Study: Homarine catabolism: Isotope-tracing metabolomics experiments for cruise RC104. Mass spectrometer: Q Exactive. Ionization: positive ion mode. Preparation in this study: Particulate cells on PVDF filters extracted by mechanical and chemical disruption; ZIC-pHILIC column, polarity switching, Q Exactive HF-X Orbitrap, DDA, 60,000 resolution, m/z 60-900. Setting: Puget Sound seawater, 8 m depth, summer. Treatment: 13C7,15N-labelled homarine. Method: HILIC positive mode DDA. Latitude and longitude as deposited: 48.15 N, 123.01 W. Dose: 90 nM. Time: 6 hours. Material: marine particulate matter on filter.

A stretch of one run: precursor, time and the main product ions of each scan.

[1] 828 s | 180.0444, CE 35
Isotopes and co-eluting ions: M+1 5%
{56.966 [0.76] 62.983 [0.03] 70.900 [0.04] 74.976 [0.04] 97.992 [0.31] 116.002 [0.62] 134.013 [1.00] 134.999 [0.08] 139.018 [0.05] 152.023 [0.20] 153.009 [0.10] 156.981 [0.07] 157.029 [0.12] 174.985 [0.08] 174.992 [0.11]}

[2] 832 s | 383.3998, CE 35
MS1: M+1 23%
{51.078 [0.13] 71.951 [0.23] 75.020 [0.18] 75.043 [0.17] 81.003 [0.16] 107.929 [0.16] 193.134 [0.29] 208.058 [0.15] 216.995 [0.27] 217.007 [1.00] 264.925 [0.23] 266.958 [0.24] 282.935 [0.23] 344.929 [0.18]}

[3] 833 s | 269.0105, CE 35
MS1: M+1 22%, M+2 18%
{69.037 [0.05] 71.891 [0.06] 128.954 [1.00] 153.009 [0.06] 158.015 [0.19] 176.025 [0.22] 181.031 [0.06] 199.041 [0.09] 228.916 [0.10] 246.927 [0.09]}

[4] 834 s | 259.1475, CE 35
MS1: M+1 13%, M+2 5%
{105.028 [0.20] 105.071 [0.20] 120.838 [0.19] 148.944 [0.20] 175.113 [0.20] 185.849 [0.17] 194.951 [0.24] 209.968 [0.48] 212.961 [0.34] 212.977 [1.00] 217.159 [0.24] 230.933 [0.21] 235.959 [0.34] 235.993 [0.97] 236.006 [0.20]}

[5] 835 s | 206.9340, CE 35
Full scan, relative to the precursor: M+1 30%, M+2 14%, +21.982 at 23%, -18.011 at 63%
{69.015 [0.12] 96.054 [0.13] 97.899 [0.10] 104.850 [0.10] 128.125 [0.09] 139.158 [0.10] 143.030 [0.33] 154.181 [0.12] 177.855 [0.10] 184.043 [0.15] 198.971 [0.32] 206.934 [1.00]}

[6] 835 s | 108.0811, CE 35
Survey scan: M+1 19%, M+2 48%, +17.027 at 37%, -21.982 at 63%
{51.603 [0.01] 52.822 [0.01] 54.499 [0.01] 56.661 [0.02] 57.524 [0.01] 58.504 [0.02] 59.348 [0.01] 75.330 [0.01] 75.496 [0.01] 78.763 [0.02] 78.779 [0.01] 90.470 [0.01] 94.290 [0.01] 98.709 [0.01] 108.081 [1.00]}

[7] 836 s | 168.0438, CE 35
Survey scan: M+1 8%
{102.022 [0.71] 111.013 [0.04] 120.028 [0.08] 120.033 [0.59] 121.994 [0.05] 122.012 [0.26] 125.038 [0.08] 126.078 [0.08] 129.896 [0.05] 140.004 [0.08] 140.023 [0.17] 143.049 [0.06] 144.970 [0.10] 145.010 [0.23] 145.028 [1.00] 150.091 [0.05] 163.020 [0.20] 163.038 [0.41] 168.044 [0.11]}

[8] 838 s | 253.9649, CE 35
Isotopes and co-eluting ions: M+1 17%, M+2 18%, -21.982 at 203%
{69.036 [0.02] 69.062 [0.02] 98.133 [0.02] 212.938 [0.95] 220.235 [0.09] 230.949 [1.00] 248.946 [0.11] 253.965 [0.14]}

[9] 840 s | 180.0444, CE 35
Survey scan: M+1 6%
{56.966 [0.91] 87.034 [0.03] 97.992 [0.41] 108.104 [0.03] 116.002 [0.78] 120.081 [0.04] 134.013 [1.00] 134.999 [0.07] 139.018 [0.07] 152.023 [0.29] 153.010 [0.09] 156.981 [0.04] 157.029 [0.11] 174.985 [0.09] 174.992 [0.09] 176.026 [0.07]}

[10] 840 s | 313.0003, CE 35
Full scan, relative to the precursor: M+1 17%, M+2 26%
{69.004 [0.08] 69.079 [0.11] 91.055 [0.75] 91.058 [0.13] 116.993 [0.09] 128.954 [0.12] 134.999 [0.11] 149.024 [0.34] 158.015 [0.16] 176.025 [0.18] 193.134 [0.10] 197.177 [0.10] 199.042 [0.10] 218.765 [0.32] 218.778 [0.20] 222.912 [0.16] 282.935 [0.11] 286.907 [1.00] 286.924 [0.14] 289.940 [0.21] 304.917 [0.96] 308.888 [0.09]}

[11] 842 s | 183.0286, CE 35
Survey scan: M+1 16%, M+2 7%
{56.966 [0.02] 110.072 [0.14] 117.981 [0.04] 135.992 [0.07] 136.000 [0.04] 136.997 [0.64] 153.010 [0.03] 154.003 [0.02] 154.011 [0.05] 155.007 [1.00] 160.012 [0.27] 166.134 [0.07] 176.026 [0.02] 178.023 [0.48] 183.029 [0.04]}

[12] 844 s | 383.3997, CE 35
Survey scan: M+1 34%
{52.899 [0.46] 53.003 [0.52] 82.998 [0.44] 90.918 [0.44] 122.116 [0.49] 144.977 [0.47] 165.156 [0.58] 193.133 [0.65] 227.004 [0.44] 266.957 [1.00] 282.936 [0.92] 284.932 [0.62] 308.912 [0.78]}

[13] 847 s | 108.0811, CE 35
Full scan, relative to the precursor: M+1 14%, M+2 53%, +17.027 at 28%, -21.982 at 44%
{66.097 [0.01] 68.915 [0.02] 78.083 [0.02] 103.998 [0.02] 108.081 [1.00]}

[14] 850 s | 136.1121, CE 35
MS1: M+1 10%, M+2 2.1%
{121.089 [0.02] 136.112 [1.00]}

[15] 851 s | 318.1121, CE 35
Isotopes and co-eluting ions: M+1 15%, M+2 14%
{50.984 [0.04] 71.883 [0.04] 72.026 [0.06] 89.018 [0.04] 206.934 [0.06] 219.017 [0.09] 224.945 [0.07] 230.033 [0.08] 248.044 [0.51] 254.033 [0.23] 268.049 [0.07] 270.064 [0.19] 272.044 [0.09] 272.081 [0.17] 286.059 [0.10] 288.075 [0.13] 290.091 [0.75] 292.924 [0.12] 293.080 [0.06] 295.096 [0.67] 305.795 [0.04] 313.107 [1.00] 318.112 [0.17]}

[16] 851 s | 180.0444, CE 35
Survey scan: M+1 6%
{56.966 [0.70] 80.977 [0.03] 97.992 [0.33] 116.002 [0.68] 130.081 [0.03] 134.013 [1.00] 134.999 [0.07] 139.018 [0.04] 152.023 [0.23] 153.009 [0.10] 155.957 [0.03] 156.981 [0.08] 157.029 [0.12] 158.015 [0.04] 174.985 [0.07] 174.992 [0.10] 176.025 [0.04]}

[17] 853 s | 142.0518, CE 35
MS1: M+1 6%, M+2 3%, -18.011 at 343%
{68.928 [0.36] 68.978 [0.32] 69.024 [0.38] 69.042 [0.37] 71.931 [0.42] 74.965 [0.56] 96.053 [0.71] 119.131 [0.39] 136.997 [1.00]}

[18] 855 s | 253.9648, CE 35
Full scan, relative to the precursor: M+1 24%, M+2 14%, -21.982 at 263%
{71.895 [0.02] 76.106 [0.03] 135.058 [0.02] 212.938 [0.93] 226.995 [0.02] 230.949 [1.00] 235.109 [0.02] 248.947 [0.10] 253.965 [0.16]}

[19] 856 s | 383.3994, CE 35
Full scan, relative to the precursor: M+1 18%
{51.081 [0.20] 57.909 [0.22] 71.880 [0.22] 75.039 [0.28] 79.966 [0.26] 179.075 [0.21] 193.134 [0.35] 218.755 [0.45] 218.768 [1.00] 223.261 [0.22] 245.021 [0.24] 266.957 [0.35] 267.958 [0.23] 282.935 [0.45] 308.939 [0.22]}

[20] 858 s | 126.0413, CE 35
{85.051 [1.00] 101.025 [0.54] 102.022 [0.92] 103.026 [0.40] 109.005 [0.50] 119.036 [0.43] 120.033 [0.64] 121.015 [0.38]}

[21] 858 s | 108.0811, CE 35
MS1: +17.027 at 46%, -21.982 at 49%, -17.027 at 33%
{64.090 [0.02] 108.081 [1.00]}

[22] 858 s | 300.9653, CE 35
{57.017 [0.45] 68.993 [0.37] 70.017 [0.43] 128.954 [1.00] 148.944 [0.50] 166.028 [0.47] 178.189 [0.46] 240.232 [0.90] 251.179 [0.42] 274.926 [0.50] 292.876 [0.62]}

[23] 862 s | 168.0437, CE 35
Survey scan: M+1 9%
{81.874 [0.05] 100.025 [0.05] 102.022 [0.77] 120.033 [0.60] 122.012 [0.29] 125.038 [0.05] 127.017 [0.06] 134.006 [0.05] 140.004 [0.08] 140.022 [0.14] 144.970 [0.06] 145.009 [0.22] 145.028 [1.00] 163.020 [0.28] 163.038 [0.40] 168.044 [0.11]}

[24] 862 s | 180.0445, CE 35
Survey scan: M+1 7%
{51.895 [0.03] 56.966 [0.75] 74.976 [0.03] 97.992 [0.32] 116.002 [0.63] 134.013 [1.00] 139.018 [0.07] 152.023 [0.22] 153.010 [0.05] 156.981 [0.10] 157.029 [0.11] 174.944 [0.03] 174.985 [0.07] 174.992 [0.10]}

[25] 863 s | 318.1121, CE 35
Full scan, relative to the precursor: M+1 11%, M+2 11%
{55.930 [0.04] 96.016 [0.04] 121.889 [0.05] 219.017 [0.06] 220.247 [0.18] 224.945 [0.05] 230.034 [0.08] 248.044 [0.33] 254.033 [0.28] 259.054 [0.04] 268.049 [0.12] 270.050 [0.04] 270.065 [0.14] 272.044 [0.18] 272.081 [0.11] 288.076 [0.18] 289.144 [0.04] 290.091 [0.62] 292.924 [0.08] 295.066 [0.04] 295.096 [0.63] 313.107 [1.00] 318.113 [0.13]}

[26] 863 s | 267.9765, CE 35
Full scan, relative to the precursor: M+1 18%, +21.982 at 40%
{59.930 [0.49] 65.970 [0.60] 71.975 [0.58] 109.900 [0.63] 136.062 [1.00] 166.824 [0.56] 182.146 [0.68] 194.094 [0.59]}

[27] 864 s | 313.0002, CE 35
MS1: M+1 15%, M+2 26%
{89.043 [0.08] 91.055 [1.00] 128.954 [0.10] 149.024 [0.33] 152.866 [0.08] 158.015 [0.10] 162.805 [0.08] 176.026 [0.12] 193.134 [0.13] 222.911 [0.17] 243.150 [0.09] 271.930 [0.08] 275.063 [0.09] 282.936 [0.10] 286.907 [0.76] 289.940 [0.19] 297.904 [0.09] 304.917 [0.75]}

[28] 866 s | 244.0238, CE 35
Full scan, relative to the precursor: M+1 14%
{60.933 [0.06] 64.053 [0.05] 100.025 [0.38] 118.035 [0.29] 124.901 [0.07] 128.954 [0.10] 179.981 [0.29] 197.992 [1.00] 198.112 [0.06] 202.997 [0.14] 215.957 [0.16] 221.008 [0.34] 226.108 [0.08] 226.180 [0.15] 226.997 [0.06] 227.009 [0.06] 233.967 [0.15] 238.935 [0.22] 238.972 [0.09]}

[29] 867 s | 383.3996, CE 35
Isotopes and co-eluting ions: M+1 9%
{66.999 [0.35] 81.976 [0.36] 92.946 [0.36] 114.970 [0.36] 193.134 [0.50] 194.168 [0.36] 218.985 [1.00] 218.998 [1.00] 241.729 [0.34] 245.146 [0.36] 282.935 [0.50] 292.897 [0.47] 316.875 [0.65] 316.911 [0.43]}

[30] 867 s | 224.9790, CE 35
{70.066 [0.05] 96.081 [0.23] 113.107 [0.04] 127.039 [0.04] 134.999 [0.15] 137.971 [0.02] 139.123 [0.03] 149.961 [0.02] 153.010 [0.16] 158.015 [0.20] 160.937 [0.03] 176.026 [0.26] 178.947 [0.39] 179.005 [0.04] 181.031 [0.03] 196.958 [0.43] 198.934 [0.02] 199.041 [0.04] 201.930 [0.05] 201.963 [1.00] 208.181 [0.13] 216.995 [0.10] 217.008 [0.04] 219.974 [0.59] 224.979 [0.12]}

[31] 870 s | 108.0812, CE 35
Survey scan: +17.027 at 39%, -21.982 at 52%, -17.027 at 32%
{65.048 [0.01] 108.081 [1.00]}

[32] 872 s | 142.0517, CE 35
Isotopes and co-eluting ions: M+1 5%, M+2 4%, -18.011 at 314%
{70.066 [0.47] 96.053 [1.00] 114.990 [0.43]}

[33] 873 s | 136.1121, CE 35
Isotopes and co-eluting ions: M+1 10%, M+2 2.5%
{121.089 [0.02] 136.112 [1.00]}

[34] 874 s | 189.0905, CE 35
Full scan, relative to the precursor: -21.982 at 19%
{69.025 [0.82] 72.065 [0.73] 75.090 [0.76] 94.064 [0.66] 106.905 [1.00] 149.183 [0.66]}

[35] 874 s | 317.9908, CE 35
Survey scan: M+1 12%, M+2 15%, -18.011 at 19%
{62.060 [0.13] 197.008 [0.15] 218.881 [0.74] 248.045 [0.34] 268.051 [0.16] 270.064 [0.16] 288.075 [0.16] 290.091 [0.84] 295.096 [0.73] 313.107 [1.00]}

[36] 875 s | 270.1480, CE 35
{64.923 [0.08] 212.095 [1.00] 218.766 [0.18] 218.779 [0.22]}

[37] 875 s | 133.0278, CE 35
{51.590 [0.79] 57.022 [0.72] 59.339 [0.81] 68.988 [0.82] 69.262 [0.80] 69.446 [0.76] 69.563 [1.00] 72.319 [0.86] 78.410 [0.84] 80.189 [0.81] 80.307 [0.73]}

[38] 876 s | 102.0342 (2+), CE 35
{51.845 [0.07] 56.050 [0.07] 56.966 [0.78] 57.071 [0.07] 58.066 [0.13] 59.710 [0.06] 60.958 [1.00] 61.433 [0.06] 65.850 [0.07] 67.511 [0.26] 69.028 [0.06] 72.081 [0.07] 72.217 [0.07] 74.061 [0.45] 74.097 [0.48] 76.516 [0.17] 79.019 [1.00] 82.008 [0.07] 85.445 [0.06] 88.024 [0.59] 89.696 [0.06] 90.526 [0.16] 97.008 [0.31] 99.532 [0.10] 117.377 [0.06] 121.457 [0.07] 156.790 [0.07] 189.814 [0.07]}

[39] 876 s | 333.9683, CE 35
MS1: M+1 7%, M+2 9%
{70.922 [0.10] 95.086 [0.09] 238.040 [0.11] 264.051 [0.10] 269.927 [0.22] 273.062 [0.11] 287.936 [0.22] 288.057 [1.00] 306.069 [0.72] 329.084 [0.15] 329.354 [0.10] 330.026 [0.12]}

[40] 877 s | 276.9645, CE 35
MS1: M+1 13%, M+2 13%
{57.071 [0.15] 58.074 [0.04] 69.016 [0.03] 69.095 [0.03] 100.025 [0.07] 118.035 [0.05] 128.131 [0.03] 132.928 [0.03] 155.981 [0.06] 157.050 [0.04] 162.100 [0.09] 173.992 [0.05] 178.131 [0.08] 178.997 [0.13] 179.981 [0.25] 193.878 [0.03] 197.008 [0.17] 197.992 [0.40] 208.180 [0.03] 218.163 [0.07] 220.024 [0.06] 234.194 [0.10] 235.189 [1.00]}

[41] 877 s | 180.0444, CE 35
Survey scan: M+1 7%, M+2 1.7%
{56.966 [0.82] 63.918 [0.04] 64.971 [0.04] 82.015 [0.06] 94.947 [0.04] 97.992 [0.26] 100.025 [0.56] 116.002 [0.75] 118.035 [0.40] 134.013 [1.00] 139.018 [0.06] 141.051 [0.05] 152.023 [0.34] 157.029 [0.12] 174.939 [0.07] 174.976 [0.05]}

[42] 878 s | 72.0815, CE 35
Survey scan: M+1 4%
{55.055 [0.18] 56.050 [0.01] 57.058 [0.05] 72.082 [1.00]}

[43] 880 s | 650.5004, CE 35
{81.983 [0.04] 82.105 [0.04] 82.903 [0.03] 85.880 [0.04] 116.114 [0.03] 118.953 [0.04] 133.028 [1.00] 220.243 [0.10] 220.256 [0.08] 230.995 [0.28] 248.022 [0.88] 267.191 [0.04] 271.991 [0.04] 363.016 [0.26] 437.112 [0.04] 478.010 [0.26] 571.490 [0.04] 593.006 [0.10] 646.873 [0.05]}

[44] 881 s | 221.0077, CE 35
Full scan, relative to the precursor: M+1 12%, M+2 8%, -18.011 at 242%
{56.966 [0.10] 58.962 [0.03] 82.014 [0.03] 100.025 [0.31] 118.035 [0.37] 123.041 [0.03] 136.046 [0.25] 141.051 [0.03] 156.928 [0.03] 159.062 [0.02] 160.158 [0.02] 162.100 [0.09] 174.939 [0.29] 174.947 [0.05] 179.981 [0.44] 190.953 [0.02] 192.949 [0.67] 197.946 [0.02] 197.955 [0.12] 197.992 [1.00] 202.997 [0.09] 210.960 [0.05] 215.965 [0.18] 215.975 [0.03] 216.002 [0.31] 221.008 [0.13]}

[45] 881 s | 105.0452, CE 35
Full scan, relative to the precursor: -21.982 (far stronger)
{66.082 [0.88] 103.055 [1.00]}

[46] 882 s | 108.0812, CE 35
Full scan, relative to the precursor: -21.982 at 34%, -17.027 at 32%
{58.980 [0.02] 69.003 [0.02] 69.072 [0.02] 108.081 [1.00]}

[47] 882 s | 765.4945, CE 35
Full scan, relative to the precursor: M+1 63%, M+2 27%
{109.115 [0.02] 116.002 [0.02] 133.028 [1.00] 203.831 [0.02] 230.995 [0.31] 248.022 [0.92] 249.020 [0.03] 345.989 [0.04] 363.016 [0.27] 363.797 [0.03] 374.841 [0.02] 403.406 [0.02] 478.010 [0.17] 556.540 [0.03] 569.861 [0.03] 593.005 [0.24] 613.886 [0.02] 708.000 [0.03]}

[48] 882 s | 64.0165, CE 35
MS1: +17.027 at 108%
{59.501 [0.72] 60.362 [0.94] 61.713 [0.68] 64.019 [1.00]}

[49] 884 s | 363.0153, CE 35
{54.066 [0.04] 61.913 [0.03] 133.028 [1.00] 161.974 [0.03] 213.853 [0.48] 213.866 [0.17] 222.232 [0.04] 230.167 [0.03] 230.996 [0.05]}

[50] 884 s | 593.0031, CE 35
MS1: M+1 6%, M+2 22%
{71.017 [0.02] 74.987 [0.02] 133.028 [0.85] 163.034 [0.02] 181.919 [0.03] 223.780 [0.03] 230.995 [0.29] 248.022 [1.00] 272.157 [0.03] 318.909 [0.03] 363.017 [0.07]}

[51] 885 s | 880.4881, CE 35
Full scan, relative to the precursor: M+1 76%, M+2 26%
{74.002 [0.03] 74.029 [0.03] 85.914 [0.03] 103.880 [0.03] 133.028 [0.89] 227.017 [0.03] 230.995 [0.23] 248.022 [1.00] 345.988 [0.05] 363.016 [0.27] 478.010 [0.11] 480.230 [0.03] 593.003 [0.15] 707.997 [0.21]}
